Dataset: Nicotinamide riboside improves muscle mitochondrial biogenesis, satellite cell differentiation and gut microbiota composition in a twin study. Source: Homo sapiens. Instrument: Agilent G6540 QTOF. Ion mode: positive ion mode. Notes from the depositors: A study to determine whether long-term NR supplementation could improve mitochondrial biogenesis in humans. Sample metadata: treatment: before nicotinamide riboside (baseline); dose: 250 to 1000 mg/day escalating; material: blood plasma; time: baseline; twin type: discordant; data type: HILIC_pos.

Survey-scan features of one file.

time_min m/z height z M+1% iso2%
0.10 334.308 6.8e2 - - -
0.10 110.060 4.3e2 - - -
0.11 181.169 9.2e2 - - -
0.11 352.323 5.8e2 - - -
0.12 279.158 6.9e2 - - -
0.12 245.195 5.3e2 - - -
0.12 152.070 5.2e2 - - -
0.12 211.170 4.2e2 - - -
0.12 372.351 4.1e2 - - -
0.12 327.200 3.9e2 - - -
0.14 213.142 7.0e2 - - -
0.14 356.321 3.8e2 - - -
0.15 396.361 4.9e2 - - -
0.15 346.130 4.4e2 - - -
0.16 382.378 8.7e2 - - -
0.16 454.380 6.0e2 - - -
0.16 62.928 4.8e2 - - -
0.17 262.253 8.3e2 - - -
0.17 202.179 4.4e2 - - -
0.17 224.178 4.3e2 - - -
0.17 152.101 4.1e2 - - -
0.17 198.158 4.0e2 - - -
0.18 125.071 4.9e2 - - -
0.18 164.144 3.8e2 - - -
0.19 406.199 4.7e2 - - -
0.20 122.080 9.5e2 - - -
0.20 422.348 7.2e2 - - -
0.20 227.210 5.0e2 - - -
0.20 484.388 4.8e2 - - -
0.20 208.132 4.5e2 - - -
0.20 142.122 4.5e2 - - -
0.20 398.372 3.8e2 - - -
0.21 440.382 7.2e2 - - -
0.22 266.223 9.7e2 - - -
0.22 337.321 7.1e2 - - -
0.22 174.127 5.0e2 - - -
0.22 128.107 4.6e2 - - -
0.22 352.322 4.5e2 - - -
0.22 201.100 4.5e2 - - -
0.22 466.373 3.9e2 - - -
0.22 676.679 3.9e2 - - -
0.23 336.320 1.7e3 - - -
0.24 227.174 1.9e3 - - -
0.24 711.211 4.5e2 - - -
0.24 223.989 3.9e2 - - -
0.25 256.227 5.2e2 - - -
0.25 372.346 5.0e2 - - -
0.25 267.234 3.9e2 - - -
0.26 156.113 6.8e2 - - -
0.26 396.358 5.9e2 - - -
0.26 197.131 5.8e2 - - -
0.26 223.215 5.0e2 - - -
0.26 429.341 4.8e2 - - -
0.26 144.140 4.4e2 - - -
0.26 172.170 4.3e2 - - -
0.26 115.086 4.2e2 - - -
0.26 254.210 4.1e2 - - -
0.26 394.315 4.0e2 - - -
0.26 167.116 4.0e2 - - -
0.26 169.131 4.0e2 - - -
0.26 167.155 3.9e2 - - -
0.27 228.231 4.7e2 - - -
0.27 244.264 4.4e2 - - -
0.27 147.985 4.2e2 - - -
0.27 152.100 4.2e2 - - -
0.28 243.135 8.9e2 - - -
0.28 309.296 6.8e2 - - -
0.28 138.102 5.4e2 - - -
0.29 139.049 7.0e2 - - -
0.29 256.176 5.4e2 - - -
0.29 224.129 5.0e2 - - -
0.29 280.238 4.5e2 - - -
0.29 92.933 4.4e2 - - -
0.29 616.486 4.2e2 - - -
0.29 528.433 4.2e2 - - -
0.30 199.127 1.0e3 - - -
0.30 251.186 7.4e2 - - -
0.30 325.201 6.2e2 - - -
0.30 350.292 6.2e2 - - -
0.30 208.169 6.0e2 - - -
0.30 337.329 5.3e2 - - -
0.30 283.174 4.9e2 - - -
0.31 538.538 6.0e2 - - -
0.31 153.102 4.9e2 - - -
0.32 213.143 8.7e2 - - -
0.32 313.328 5.4e2 - - -
0.32 240.197 4.7e2 - - -
0.32 294.255 4.2e2 - - -
0.33 680.513 4.5e2 - - -
0.33 198.157 3.8e2 - - -
0.34 213.197 7.1e2 - - -
0.34 150.076 6.5e2 - - -
0.34 185.164 5.4e2 - - -
0.34 163.131 5.3e2 - - -
0.34 349.296 4.8e2 - - -
0.34 346.128 4.6e2 - - -
0.34 145.075 4.4e2 - - -
0.34 453.344 4.1e2 - - -
0.35 176.144 7.7e2 - - -
0.35 472.373 4.8e2 - - -
